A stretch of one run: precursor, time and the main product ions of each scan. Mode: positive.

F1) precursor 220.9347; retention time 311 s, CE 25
mz,intensity
90.9772,100
101.0117,7
214.1808,6
217.2437,6

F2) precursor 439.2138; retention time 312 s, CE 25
mz,intensity
102.1283,100
88.1128,41
90.8820,8

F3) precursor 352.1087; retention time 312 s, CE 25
mz,intensity
102.1283,100
184.0726,6
236.8397,5

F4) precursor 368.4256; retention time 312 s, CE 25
mz,intensity
368.4251,100
97.4803,6
97.4854,6
200.7178,5
138.5991,5
200.6671,5
129.3515,5
125.7323,4
119.1140,4

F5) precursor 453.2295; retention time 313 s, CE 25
mz,intensity
102.1283,100
239.1452,2
434.2816,2

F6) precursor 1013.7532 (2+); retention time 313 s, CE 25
mz,intensity
117.0914,100
115.0754,45
175.1332,41
233.1750,36
87.0447,34
99.0811,28
157.1230,16
101.0966,15
108.0862,14
97.4826,13
291.2173,12
166.1285,12
176.1368,10
614.7238,10
226.5633,9
115.7946,8
81.3267,8
179.3628,8

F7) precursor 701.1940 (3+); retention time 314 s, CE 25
mz,intensity
117.0913,100
175.1338,81
97.4843,63
1531.3583,58
157.1236,52
193.6998,49
638.4897,46
331.2398,41
239.0997,40

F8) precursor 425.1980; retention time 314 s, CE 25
mz,intensity
88.1127,100
220.9347,54
102.1282,42
353.8240,27
296.9652,27

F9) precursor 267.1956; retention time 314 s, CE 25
mz,intensity
267.1948,100
95.0861,51
249.1858,46
243.9518,33

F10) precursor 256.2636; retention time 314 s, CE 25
mz,intensity
256.2633,100
97.4819,10
238.1882,7

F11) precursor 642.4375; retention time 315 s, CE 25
mz,intensity
119.0859,100
572.9608,5
326.0517,5
448.2443,5
102.9866,4

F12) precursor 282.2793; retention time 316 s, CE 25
mz,intensity
282.2785,100
97.1012,29
265.2523,25
247.2418,24
83.0862,22
234.0074,19
280.2347,18

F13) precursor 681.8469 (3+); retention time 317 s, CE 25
mz,intensity
175.1333,100
117.0914,94
115.0758,75
97.4823,56
87.0447,53
233.1751,39
157.1228,33
101.0967,29
99.0810,25
262.1957,24
1195.5828,23
166.1276,22
108.0865,22
856.6961,21
959.7120,21
1464.6423,21
1294.4716,20
96.3224,20

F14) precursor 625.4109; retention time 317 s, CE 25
mz,intensity
119.0859,100
91.0549,3
133.0650,3
563.9183,2

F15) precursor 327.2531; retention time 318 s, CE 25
mz,intensity
327.2523,100
89.0605,52
127.1117,40
133.0855,40
237.1523,29

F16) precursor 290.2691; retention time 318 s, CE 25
mz,intensity
290.2683,100
242.2480,14
90.9774,6
231.8337,5
125.1498,4
155.9636,4
265.0086,4
197.9826,4
193.9660,4

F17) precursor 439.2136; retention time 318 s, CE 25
mz,intensity
102.1283,100
88.1127,37
161.9063,6
403.6581,5

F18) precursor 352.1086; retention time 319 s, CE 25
mz,intensity
102.1283,100
96.0540,7
242.0621,7

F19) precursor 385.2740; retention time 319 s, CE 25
mz,intensity
79.0550,100
93.0707,98
81.0705,95
91.0545,94
172.8398,85
119.0856,80
111.8698,77

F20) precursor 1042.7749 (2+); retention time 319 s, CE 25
mz,intensity
117.0913,100
115.0757,89
175.1331,65
233.1752,54
87.0447,51
97.4835,46
157.1238,30
291.2159,29
273.4378,27
340.0217,26
245.3830,23
121.4033,23
119.7034,23
216.0004,22
127.6732,21

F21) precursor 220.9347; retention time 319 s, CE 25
mz,intensity
90.9773,100
202.7902,7
77.0739,6

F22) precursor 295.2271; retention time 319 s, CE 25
mz,intensity
295.2265,100
277.2147,99
164.9205,99
266.8921,65
81.0704,42
175.0783,41

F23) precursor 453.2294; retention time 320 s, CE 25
mz,intensity
102.1283,100
78.0002,2

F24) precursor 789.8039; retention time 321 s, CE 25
mz,intensity
789.7984,100
579.3846,19
579.4691,16
207.1606,12
184.0737,12
565.6407,11
685.8902,10
129.1596,10
225.1700,9
717.0659,8

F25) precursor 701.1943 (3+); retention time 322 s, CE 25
mz,intensity
117.0914,100
175.1331,55
115.0756,37
233.1746,36
108.0861,23
157.1224,23
101.0966,21
87.0447,21
99.0811,16
291.2186,14
97.4842,11
137.1071,10
195.1488,10
166.1275,10
367.2688,9
77.7356,8
593.9425,8
132.3743,7

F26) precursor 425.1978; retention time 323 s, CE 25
mz,intensity
88.1127,100
220.9349,99
288.9224,69
90.9777,57
185.1092,42
345.0901,40

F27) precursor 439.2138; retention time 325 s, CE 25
mz,intensity
102.1282,100
88.1126,37
97.4805,8
196.5999,5
146.6324,5
125.7752,5
105.3634,5
115.3021,5
200.4035,5

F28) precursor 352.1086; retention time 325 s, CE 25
mz,intensity
102.1282,100
97.4834,21
143.6481,6
292.6639,6
165.7269,6
97.5857,6
226.5029,6
339.5050,6
90.2866,6
179.5207,6

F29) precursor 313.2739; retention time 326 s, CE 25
mz,intensity
313.2732,100
244.8710,50
95.0861,49
285.1451,46
285.2381,42

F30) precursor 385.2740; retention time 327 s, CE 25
mz,intensity
385.2793,100
91.0548,59
79.0551,45
95.0861,42
119.0856,37
315.6886,33
365.7193,27
107.9549,26

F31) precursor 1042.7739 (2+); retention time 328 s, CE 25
mz,intensity
117.0913,100
175.1329,69
87.0448,45
99.0812,43
115.0759,34
97.4804,34
233.1759,32
427.5394,29
827.6147,28
331.9381,26
76.4510,26
633.9874,25
424.0929,25
520.8624,24
88.6188,24

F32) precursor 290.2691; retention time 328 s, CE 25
mz,intensity
290.2678,100
90.9771,8
242.2482,8
122.0817,6
143.1869,6
262.7494,6

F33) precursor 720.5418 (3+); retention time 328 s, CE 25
mz,intensity
579.4198,100
117.0912,96
175.1327,59
115.0757,44
233.1745,42
184.0737,32
144.7308,29
179.6431,29
245.1756,27
111.2370,27
93.4112,26
113.4701,25
89.1789,25
725.7005,24
429.9602,23

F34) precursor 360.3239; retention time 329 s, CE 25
mz,intensity
360.3231,100
97.4802,56
126.1305,18
207.5214,17
149.6626,16
113.4680,16
155.4779,16
298.5188,16
93.4464,16
97.0011,15
107.4135,15
110.2439,14

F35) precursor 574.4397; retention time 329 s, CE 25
mz,intensity
88.1128,100
77.0251,7
224.9851,6
356.2026,6
330.3374,6
108.9078,5

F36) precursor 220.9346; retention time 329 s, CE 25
mz,intensity
90.9773,100
203.1425,9

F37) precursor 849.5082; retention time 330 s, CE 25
mz,intensity
579.4165,100
385.2707,62
193.2458,26
133.1013,25
446.2101,23
467.2339,21

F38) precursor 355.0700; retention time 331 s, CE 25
mz,intensity
355.0708,100
285.0095,98
91.0582,89
317.2005,12
138.9831,10
80.0062,8

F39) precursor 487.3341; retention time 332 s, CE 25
mz,intensity
375.2084,100
431.2711,41
319.1460,18
487.3342,8

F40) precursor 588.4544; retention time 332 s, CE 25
mz,intensity
102.1283,100
284.2954,5
285.3012,4
316.8698,3
151.0438,3
159.0498,3

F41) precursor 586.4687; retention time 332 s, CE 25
mz,intensity
586.4690,100
284.2947,54
97.4800,5
90.3603,2
501.7166,2
167.5028,2
145.3313,2
154.3487,2

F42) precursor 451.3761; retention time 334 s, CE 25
mz,intensity
451.3757,100
435.8817,7
403.3033,5
200.9864,5
205.8227,5

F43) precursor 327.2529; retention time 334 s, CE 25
mz,intensity
327.2523,100
89.0602,67
127.1120,55
109.1017,47
133.0860,35
170.9072,33
281.3437,31

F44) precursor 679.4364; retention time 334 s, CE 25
mz,intensity
217.0644,100
335.1068,88
160.0423,52
502.3877,38
220.0433,35
498.1348,21
611.4169,21
240.0210,18
102.9465,18
577.4797,17
179.1416,17
240.0460,17
104.0616,16

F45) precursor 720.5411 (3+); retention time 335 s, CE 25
mz,intensity
175.1331,100
117.0913,99
115.0758,65
87.0447,48
97.4827,44
108.0859,39
184.0732,36
291.2178,34
233.1752,33
1758.7903,27
175.1469,27
2107.6509,27
157.1221,26
1328.3086,25
677.0419,23
355.8778,23
542.6907,23
92.1471,22

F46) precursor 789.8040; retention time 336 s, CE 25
mz,intensity
789.8026,100
207.1608,15
184.0741,12
565.6368,10
123.0917,9
208.1429,8
112.0445,8
675.7386,8
645.9496,8
256.8250,7
266.8363,7
89.9760,5

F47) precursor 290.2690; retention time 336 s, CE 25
mz,intensity
290.2684,100
242.2478,12
90.9771,7
122.0820,7
208.1024,4

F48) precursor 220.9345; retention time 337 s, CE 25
mz,intensity
90.9773,100
97.4809,7
95.0860,5
115.6666,4
156.7592,4
86.6776,4
81.0708,4

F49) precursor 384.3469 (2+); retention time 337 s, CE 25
mz,intensity
97.4834,100
338.3418,83
439.5730,36
138.8639,30
143.0922,28
396.1649,27
167.5178,27
178.5802,26

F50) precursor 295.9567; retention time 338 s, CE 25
mz,intensity
90.9774,100
154.0061,18
109.8771,17
114.1266,16

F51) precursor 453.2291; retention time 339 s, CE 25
mz,intensity
102.1284,100
97.4809,34
316.8707,18
278.7365,12
154.3876,11

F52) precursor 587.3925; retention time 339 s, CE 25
mz,intensity
587.3874,100
284.2947,66
285.2982,55
579.4249,31
86.0813,11
554.1451,10
502.6613,10
263.1294,9
84.0944,9
383.6996,8

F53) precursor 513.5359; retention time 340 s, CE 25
mz,intensity
256.2635,100
284.2949,97
513.5362,32

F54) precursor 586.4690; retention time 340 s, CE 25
mz,intensity
586.4684,100
284.2952,56
558.1673,3

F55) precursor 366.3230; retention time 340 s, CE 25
mz,intensity
366.3234,100
208.1328,4
76.9789,4
92.0587,4

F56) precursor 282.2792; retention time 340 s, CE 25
mz,intensity
282.2781,100
135.1169,21
90.9772,19
218.9793,17
236.1330,17

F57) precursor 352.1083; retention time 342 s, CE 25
mz,intensity
102.1283,100
289.0309,9
163.9440,7

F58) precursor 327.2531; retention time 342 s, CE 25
mz,intensity
327.2518,100
127.1120,69
89.0604,65
109.1020,57
217.1949,46
80.9486,42
133.0857,37
243.9969,34
304.1628,30
144.0122,29

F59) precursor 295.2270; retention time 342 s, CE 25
mz,intensity
295.2259,100
266.8927,79
277.2156,51
90.9773,49
164.9199,42
137.0957,33
141.1280,31

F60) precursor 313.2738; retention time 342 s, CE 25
mz,intensity
313.2734,100
95.0860,74
165.0537,50
150.9408,47
84.0073,46

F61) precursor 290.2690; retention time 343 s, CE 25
mz,intensity
290.2673,100
242.2472,13
90.9771,8
267.1789,6
194.9179,6
90.0488,5

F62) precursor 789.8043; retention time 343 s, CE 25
mz,intensity
789.8033,100
184.0737,18
207.1613,13
715.7186,12
481.7471,9
497.1286,8
226.8439,7
565.6456,7
481.8205,7
170.8030,7
82.9872,7
115.8575,6

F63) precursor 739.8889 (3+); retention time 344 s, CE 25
mz,intensity
117.0914,100
97.4794,72
97.4854,72
175.1323,68
108.0864,48
115.0759,47
903.5180,44
291.2163,43
340.5785,42
672.1775,40
226.0163,40
171.6450,35
146.6865,34
270.1483,33
77.9537,33

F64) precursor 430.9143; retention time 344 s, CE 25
mz,intensity
90.9771,100
194.0004,82
306.3493,75
112.9916,72

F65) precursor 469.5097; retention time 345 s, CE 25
mz,intensity
469.5115,100
256.2634,58
284.2950,52
240.2687,34
230.2488,30
212.2374,19
258.2780,16
259.9930,11
103.9968,10
103.9903,10
301.7983,10
121.9552,10
242.0915,9

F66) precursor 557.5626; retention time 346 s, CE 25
mz,intensity
312.3260,100
256.2640,99
284.2946,70
271.0335,12
421.8993,12
89.0604,12
161.2061,12

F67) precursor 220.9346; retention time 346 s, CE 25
mz,intensity
90.9773,100
97.4810,6
202.7453,6
120.6463,5

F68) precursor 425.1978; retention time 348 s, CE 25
mz,intensity
88.1127,100
220.9341,84
90.9775,80
121.1405,34
119.9419,32
420.3096,32
178.8740,32
198.9154,31

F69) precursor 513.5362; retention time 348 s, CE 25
mz,intensity
284.2947,100
256.2633,96
228.2325,75
312.3244,53
513.5307,46
317.7069,11

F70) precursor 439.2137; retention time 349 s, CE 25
mz,intensity
102.1283,100
88.1128,25
267.2746,7
305.1721,6

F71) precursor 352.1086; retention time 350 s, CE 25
mz,intensity
102.1283,100
306.7719,7
157.9711,5
178.8676,5
129.9820,5

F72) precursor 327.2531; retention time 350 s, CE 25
mz,intensity
327.2523,100
127.1119,62
89.0603,61
133.0862,42
81.0704,41
98.0931,35
107.8476,31
116.1093,31

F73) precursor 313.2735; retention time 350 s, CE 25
mz,intensity
313.2730,100
271.2269,71
95.0862,56
109.1013,47
77.8858,41

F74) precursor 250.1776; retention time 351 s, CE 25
mz,intensity
250.1772,100
97.4844,18
182.4951,7

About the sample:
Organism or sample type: Homo sapiens
MS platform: Thermo Q Exactive Orbitrap
Run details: blank or medium control
Method: positive ion mode
Genotype: control shRNA (shNC)
Extract: methanol-chloroform lipid extraction
Strain: RCC4
Material: renal cancer cells
Medium: DMEM with 10% fetal bovine serum
Dataset: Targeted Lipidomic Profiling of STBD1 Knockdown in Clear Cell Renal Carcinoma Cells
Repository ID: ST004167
